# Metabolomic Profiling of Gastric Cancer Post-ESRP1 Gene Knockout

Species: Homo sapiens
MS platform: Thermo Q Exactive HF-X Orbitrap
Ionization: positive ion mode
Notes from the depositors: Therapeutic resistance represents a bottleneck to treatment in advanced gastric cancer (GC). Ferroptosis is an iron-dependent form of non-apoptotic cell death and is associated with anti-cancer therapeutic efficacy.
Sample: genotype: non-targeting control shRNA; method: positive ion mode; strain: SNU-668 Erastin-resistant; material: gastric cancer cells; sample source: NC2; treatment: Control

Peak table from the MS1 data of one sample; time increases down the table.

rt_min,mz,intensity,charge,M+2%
0.19,222.1120,2.3e6,-,-
0.20,83.5369,2.5e6,-,-
0.20,100.0246,5.6e6,-,-
0.21,129.0200,3.4e6,-,-
0.21,81.0533,1.8e6,-,-
0.22,99.5314,1.0e6,-,-
0.22,102.0916,8.5e6,-,-
0.22,105.0035,6.0e6,-,-
0.24,110.0088,1.2e7,-,-
0.24,83.0859,4.3e6,-,-
0.25,84.0672,1.3e6,-,-
0.25,105.0035,6.8e6,-,-
0.25,88.0760,6.8e6,-,-
0.25,251.1635,1.2e6,-,-
0.25,99.0807,9.2e5,-,-
0.27,100.0246,5.7e6,-,-
0.27,102.9705,1.1e6,-,-
0.28,74.0605,2.4e6,-,-
0.28,149.0475,1.4e6,-,-
0.28,445.1189,9.1e5,-,-
0.28,118.0348,8.9e5,-,-
0.29,82.0655,1.4e7,-,-
0.29,88.0761,7.2e6,-,-
0.29,143.9966,9.6e5,-,-
0.29,127.1117,1.6e6,-,-
0.29,129.1273,1.1e6,-,-
0.30,132.1018,2.6e6,-,-
0.31,103.1120,1.1e7,-,-
0.31,102.0916,7.6e6,-,-
0.31,95.0494,8.8e5,-,-
0.31,73.0653,2.2e6,-,-
0.31,163.0751,2.1e6,-,-
0.32,83.0859,4.1e6,1,-
0.32,73.0473,3.9e6,-,-
0.32,74.0605,2.5e6,-,-
0.33,102.0916,8.1e6,-,-
0.33,145.1221,1.1e6,-,-
0.34,81.0703,2.5e6,-,-
0.34,223.0632,9.9e5,-,-
0.35,119.0856,3.0e6,-,-
0.36,74.0605,2.3e6,-,-
0.36,95.0495,9.4e5,-,-
0.37,91.0577,6.3e6,-,-
0.37,90.0553,1.0e6,-,-
0.37,163.1114,8.4e5,-,-
0.38,94.5453,1.0e6,-,-
0.38,86.9931,1.5e7,-,-
0.38,117.9906,1.5e6,-,-
0.38,285.1534,9.1e5,-,-
0.39,82.0142,1.3e7,1,14
0.39,73.5323,1.0e7,-,-
0.39,123.0404,1.0e7,1,14
0.39,129.0396,9.2e6,1,15
0.39,83.5363,8.4e6,-,-
0.39,114.0735,7.6e6,-,-
0.39,83.0379,6.6e6,-,-
0.39,145.0344,6.4e6,1,11
0.39,142.0712,5.4e6,1,16
0.39,88.9906,3.6e6,-,-
0.39,103.5608,3.2e6,-,-
0.39,83.0392,3.0e6,-,-
0.39,95.0442,2.9e6,-,-
0.39,71.0296,2.6e6,-,-
0.39,163.0448,2.4e6,-,-
0.39,168.0503,2.0e6,-,-
0.39,119.0554,2.0e6,-,-
0.39,91.0451,1.9e6,-,-
0.39,94.5457,1.9e6,-,-
0.39,145.0493,1.9e6,-,-
0.39,142.0348,1.7e6,-,-
0.39,161.0293,1.5e6,-,-
0.39,187.0813,1.5e6,-,-
0.39,74.5310,1.5e6,-,-
0.39,117.0398,1.5e6,-,-
0.39,124.0412,1.3e6,-,-
0.39,231.9704,1.2e6,-,-
0.39,156.0139,1.2e6,-,-
0.39,160.0371,1.1e6,-,-
0.39,251.0011,1.1e6,-,-
0.39,89.1075,1.1e6,-,-
0.39,138.0272,9.9e5,-,-
0.39,274.0169,9.7e5,-,-
0.39,157.0582,9.3e5,-,-
0.39,153.1272,8.9e5,-,-
0.39,140.0555,8.7e5,-,-
0.39,208.9545,8.3e5,-,-
0.39,233.9676,8.3e5,-,-
0.40,129.0200,1.4e7,1,3
0.40,171.0662,1.1e7,1,10
0.40,152.0358,9.1e6,1,6
0.40,218.9833,8.6e6,1,30
0.40,261.0300,7.1e6,-,-
0.40,146.0297,6.9e6,1,18
0.40,111.0097,6.7e6,-,-
0.40,241.9991,6.6e6,1,29
0.40,188.0765,5.2e6,1,17
0.40,165.0606,5.2e6,1,-
0.40,106.0043,5.1e6,-,-
0.40,148.0507,5.1e6,1,-
0.40,123.0139,3.7e6,1,12
0.40,284.0459,3.7e6,1,20
0.40,169.0456,2.5e6,-,-
0.40,87.9939,2.5e6,-,-
0.40,118.0350,2.4e6,-,-
0.40,200.9727,2.3e6,-,-
0.40,262.0309,2.2e6,-,-
0.40,91.5427,2.2e6,-,-
0.40,303.0771,2.1e6,-,-
0.40,207.1073,2.1e6,-,-
0.40,223.9886,2.0e6,-,-
0.40,160.0816,1.7e6,-,-
0.40,230.1233,1.6e6,-,-
0.40,265.0150,1.6e6,-,-
0.40,263.0272,1.6e6,-,-
0.40,132.9981,1.5e6,-,-
0.40,141.0507,1.4e6,-,-
0.40,175.0449,1.4e6,-,-
0.40,77.0088,1.4e6,-,-
0.40,211.0925,1.4e6,-,-
0.40,186.0608,1.3e6,-,-
0.40,119.0190,1.3e6,-,-
0.40,115.0115,1.2e6,-,-
0.40,74.0326,1.2e6,-,-
0.40,94.5473,1.2e6,-,-
0.40,92.0530,1.0e6,-,-
0.40,231.1392,1.0e6,-,-
0.40,149.9527,9.8e5,-,-
0.40,371.1002,9.2e5,1,-
0.40,161.1020,8.9e5,-,-
0.40,161.0657,8.4e5,-,-
0.41,148.1160,6.2e6,1,-
0.41,133.0971,5.7e6,-,-
0.41,215.0874,5.3e6,-,-
0.41,72.0813,4.7e6,-,-
0.41,116.0707,4.4e6,-,-
0.41,115.0868,8.3e5,-,-
0.41,204.9568,7.5e6,-,-
0.41,272.9439,7.4e6,-,-
0.41,301.1404,5.5e6,1,-
0.41,288.9177,5.2e6,-,-
0.41,185.1146,2.1e6,-,-
0.41,237.1458,1.8e6,-,-
0.41,309.2030,1.8e6,-,-
0.41,304.8918,1.7e6,-,-
0.41,220.9306,1.7e6,-,-
0.41,177.0609,1.6e6,-,-
0.41,263.1458,8.0e5,-,-
0.42,191.0765,1.4e7,-,-
0.42,158.9640,1.2e7,-,-
0.42,169.0946,1.0e7,1,10
0.42,106.9508,8.4e6,-,-
0.42,239.1614,6.4e6,-,-
0.42,310.9122,3.5e6,-,-
0.42,112.1123,3.0e6,-,-
0.42,327.0508,2.8e6,-,-
0.42,343.0248,2.1e6,-,-
0.42,394.8735,2.0e6,-,-
0.42,144.1018,2.0e6,-,-
0.42,217.0468,2.0e6,-,-
0.42,462.8604,2.0e6,-,-
0.42,335.0106,1.4e6,-,-
0.42,259.0637,1.4e6,-,-
0.42,298.1866,1.2e6,-,-
0.42,155.0801,1.1e6,-,-
0.42,167.1041,1.1e6,-,-
0.42,260.8969,1.0e6,-,-
0.42,275.0376,1.0e6,-,-
0.42,348.9901,8.6e5,-,-
0.43,258.8989,7.9e6,-,-
0.43,174.9379,7.0e6,-,-
0.43,248.8909,5.9e6,-,-
0.43,316.8782,5.3e6,-,-
0.43,129.1387,5.0e6,-,-
0.43,161.1283,4.4e6,-,-
0.43,232.9171,3.8e6,-,-
0.43,264.8648,3.8e6,-,-
0.43,332.8518,3.7e6,-,-
0.43,218.1860,3.2e6,-,-
0.43,300.9043,2.9e6,-,-
0.43,300.8622,2.7e6,-,-
0.43,274.8728,2.4e6,-,-
0.43,317.1142,2.4e6,-,-
0.43,83.0472,2.4e6,-,-
0.43,223.0245,2.0e6,-,-
0.43,326.8862,2.0e6,-,-
0.43,338.8600,1.9e6,-,-
0.43,384.8654,1.8e6,-,-
0.43,270.8727,1.7e6,-,-
0.43,400.8394,1.7e6,-,-
0.43,254.8990,1.6e6,-,-
0.43,348.8255,1.5e6,-,-
0.43,284.8883,1.4e6,-,-
0.43,304.2605,1.1e6,-,-
0.43,311.0349,9.5e5,-,-
0.43,192.9099,8.5e5,-,-
0.44,158.9218,1.5e7,-,-
0.44,207.0504,7.3e6,-,-
0.44,190.9118,5.8e6,-,-
0.44,183.1103,4.2e6,-,-
0.44,306.8493,2.8e6,-,-
0.44,124.9227,2.8e6,-,-
0.44,182.9019,2.6e6,-,-
0.44,185.0687,2.4e6,-,-
0.44,199.0841,2.1e6,-,-
0.44,316.8362,1.7e6,-,-
0.44,222.8882,1.6e6,-,-
0.44,368.8704,1.3e6,-,-
0.44,255.1352,1.3e6,-,-
0.44,328.8312,1.2e6,-,-
0.44,260.8441,1.1e6,-,-
0.44,202.8858,9.6e5,-,-
0.44,396.7764,8.3e5,-,-
0.44,280.8388,8.1e5,-,-
0.44,232.8963,1.1e7,-,-
0.44,248.8702,8.4e6,-,-
0.44,212.8515,6.8e6,-,-
0.44,216.9225,5.7e6,-,-
0.44,311.9979,5.2e6,1,-
0.44,264.8441,4.4e6,-,-
0.44,234.8935,4.3e6,-,-
0.44,200.0405,3.9e6,-,-
0.44,198.8758,3.7e6,-,-
0.44,238.8622,3.7e6,-,-
0.44,216.0143,3.6e6,-,-
0.44,250.8675,3.2e6,-,-
0.44,254.8360,3.2e6,-,-
0.44,189.1596,2.8e6,-,-
0.44,322.8232,2.4e6,-,-
0.44,266.8415,2.4e6,-,-
0.44,218.9195,1.9e6,-,-
0.44,256.8333,1.5e6,-,-
0.44,240.8593,1.5e6,-,-
0.44,214.8497,1.5e6,-,-
0.44,300.8834,1.5e6,-,-
0.44,290.8548,1.3e6,-,-
0.44,442.8036,1.3e6,-,-
0.44,148.9352,1.1e6,-,-
0.44,380.7816,1.1e6,-,-
0.44,270.8100,1.0e6,-,-
0.44,207.9722,1.0e6,-,-
0.44,292.8518,1.0e6,-,-
0.44,374.7943,1.0e6,-,-
0.44,244.8702,8.9e5,-,-
0.44,284.8675,8.7e5,-,-
0.44,231.9883,8.6e5,-,-
0.45,80.9483,1.1e7,-,-
0.45,245.2332,1.0e7,-,-
0.45,274.0421,7.7e6,-,-
0.45,98.9190,7.5e6,-,-
0.45,168.9635,6.5e6,-,-
0.45,165.9876,4.9e6,-,-
0.45,82.9454,4.7e6,-,-
0.45,259.9846,4.2e6,-,-
0.45,150.0136,4.2e6,-,-
0.45,348.0787,3.6e6,-,-
0.45,238.8414,3.2e6,-,-
0.45,184.9375,3.2e6,-,-
0.45,222.8674,2.6e6,-,-
0.45,116.8910,2.6e6,-,-
0.45,210.1574,2.6e6,-,-
0.45,240.8385,2.4e6,-,-
0.45,290.0160,2.4e6,-,-
0.45,254.8153,2.3e6,-,-
0.45,256.8125,2.2e6,-,-
0.45,181.9614,2.2e6,-,-
0.45,312.7943,2.1e6,-,-
0.45,120.0033,2.0e6,-,-
0.45,224.8646,1.8e6,-,-
0.45,296.8206,1.8e6,-,-
0.45,79.9902,1.8e6,-,-
0.45,223.9458,1.6e6,-,-
0.45,170.8542,1.6e6,-,-
0.45,327.9719,1.5e6,-,-
0.45,314.7914,1.5e6,-,-
0.45,172.8514,1.4e6,-,-
0.45,206.8935,1.3e6,-,-
0.45,246.0089,1.2e6,-,-
0.45,298.8178,1.2e6,-,-
0.45,290.8126,1.2e6,-,-
0.45,215.9643,1.2e6,-,-
0.45,372.7501,1.0e6,-,-
0.45,330.7654,9.9e5,-,-
0.45,239.9198,9.3e5,-,-
0.45,370.7528,8.2e5,-,-
0.46,192.9984,8.1e6,-,-
0.46,301.9692,7.4e6,-,-
0.46,177.0245,6.8e6,-,-
0.46,100.0760,5.7e6,-,-
0.46,285.9952,5.5e6,-,-
0.46,194.0324,5.5e6,-,-
0.46,178.0585,5.4e6,-,-
0.46,219.0262,4.8e6,-,-
0.46,221.0182,4.1e6,-,-
0.46,208.9722,3.2e6,-,-
0.46,317.9431,3.1e6,-,-
0.46,134.0188,2.7e6,-,-
0.46,303.9663,2.6e6,-,-
0.46,193.9825,2.5e6,-,-
0.46,281.9844,2.3e6,-,-
0.46,128.0318,2.3e6,-,-
0.46,266.0104,2.2e6,-,-
0.46,149.9926,2.0e6,-,-
0.46,287.9924,1.9e6,-,-
0.46,319.9401,1.6e6,-,-
0.46,200.9114,1.2e6,-,-
0.46,189.1728,1.2e6,-,-
0.46,199.9903,1.1e6,-,-
0.46,222.9878,1.1e6,-,-
0.46,231.9380,9.8e5,-,-
0.46,155.0425,1.4e7,1,-
0.46,133.0607,1.4e7,-,-
0.46,134.0447,1.2e7,-,-
0.46,185.0321,1.1e7,-,-
0.46,169.0582,1.0e7,-,-
0.46,171.0164,9.9e6,-,-
0.46,175.1187,8.9e6,-,-
0.46,110.0715,8.4e6,-,-
0.46,264.0133,7.5e6,-,-
0.46,203.0523,6.9e6,1,-
0.46,146.9816,4.9e6,-,-
0.46,363.9690,4.4e6,-,-
0.46,191.0401,3.9e6,-,-
0.46,347.9953,3.8e6,-,-
0.46,207.0139,3.7e6,-,-
0.46,178.0084,3.1e6,-,-
0.46,389.1203,1.8e6,-,-
0.46,238.0447,1.5e6,-,-
0.46,421.9272,1.2e6,-,-
0.46,276.0005,1.1e6,-,-
0.46,360.0896,1.1e6,-,-
0.46,212.0638,1.0e6,-,-
0.46,260.0267,9.1e5,-,-
0.46,112.0371,9.0e5,-,-
0.46,443.9091,8.7e5,-,-
0.47,243.1829,1.0e7,-,-
0.47,326.0132,8.1e6,-,-
0.47,142.0473,6.0e6,-,-
0.47,341.9872,5.6e6,-,-
0.47,186.0161,5.4e6,-,-
0.47,367.1385,4.7e6,-,-
0.47,164.0292,3.4e6,-,-
0.47,180.0031,3.0e6,-,-
0.47,245.1801,2.9e6,-,-
0.47,304.0314,2.2e6,-,-
0.47,124.9999,2.1e6,-,-
0.47,229.9799,2.1e6,-,-
0.47,338.0498,1.9e6,-,-
0.47,349.9382,1.7e6,-,-
0.47,186.0771,1.7e6,-,-
0.47,400.0500,1.7e6,-,-
0.47,223.9717,1.5e6,-,-
0.47,354.0237,1.5e6,-,-
0.47,357.9609,1.2e6,-,-
0.47,172.0004,1.1e6,-,-
0.47,333.9643,1.1e6,-,-
0.47,163.0713,1.1e6,-,-
0.47,335.9226,1.1e6,-,-
0.47,365.9120,1.0e6,-,-
0.47,445.9712,9.9e5,-,-
0.47,123.5943,9.2e5,-,-
0.47,190.0819,8.2e5,-,-
0.48,170.0421,1.3e7,1,-
0.48,220.0665,1.1e7,-,-
0.48,102.0552,1.0e7,-,-
0.48,113.0711,7.5e6,-,-
0.48,189.1343,5.6e6,-,-
0.48,192.0240,5.4e6,-,-
0.48,207.9980,4.7e6,-,-
0.48,118.0612,4.2e6,-,-
0.48,221.1857,3.8e6,-,-
0.48,355.9988,2.2e6,-,-
0.48,379.9429,1.6e6,-,-
0.48,175.0575,1.5e6,-,-
0.48,327.9563,1.4e6,-,-
0.48,115.0868,1.3e6,-,-
0.48,340.0249,1.3e6,-,-
0.48,245.9537,1.2e6,-,-
0.48,248.0873,1.1e6,-,-
0.48,254.0187,9.8e5,-,-
0.48,416.0234,9.7e5,-,-
0.48,329.0028,8.8e5,-,-
0.49,236.0404,9.6e6,-,-
0.49,365.1046,9.1e6,1,-
0.49,381.0784,8.9e6,1,-
0.49,70.0656,5.9e6,-,-
0.49,260.1963,4.4e6,-,-
0.49,137.0708,4.1e6,-,-
0.49,250.0930,3.2e6,-,-
0.49,252.0144,2.5e6,-,-
0.49,249.0367,2.4e6,-,-
0.49,298.0960,2.3e6,-,-
0.49,233.0628,2.2e6,-,-
0.49,350.9847,1.6e6,-,-
0.49,262.1028,1.3e6,-,-
0.49,674.0330,1.3e6,-,-
0.49,83.0608,1.1e6,-,-
0.49,668.0243,1.1e6,-,-
0.49,200.0757,9.5e5,-,-
0.49,179.9905,8.0e5,-,-
0.49,511.0954,6.4e6,-,-
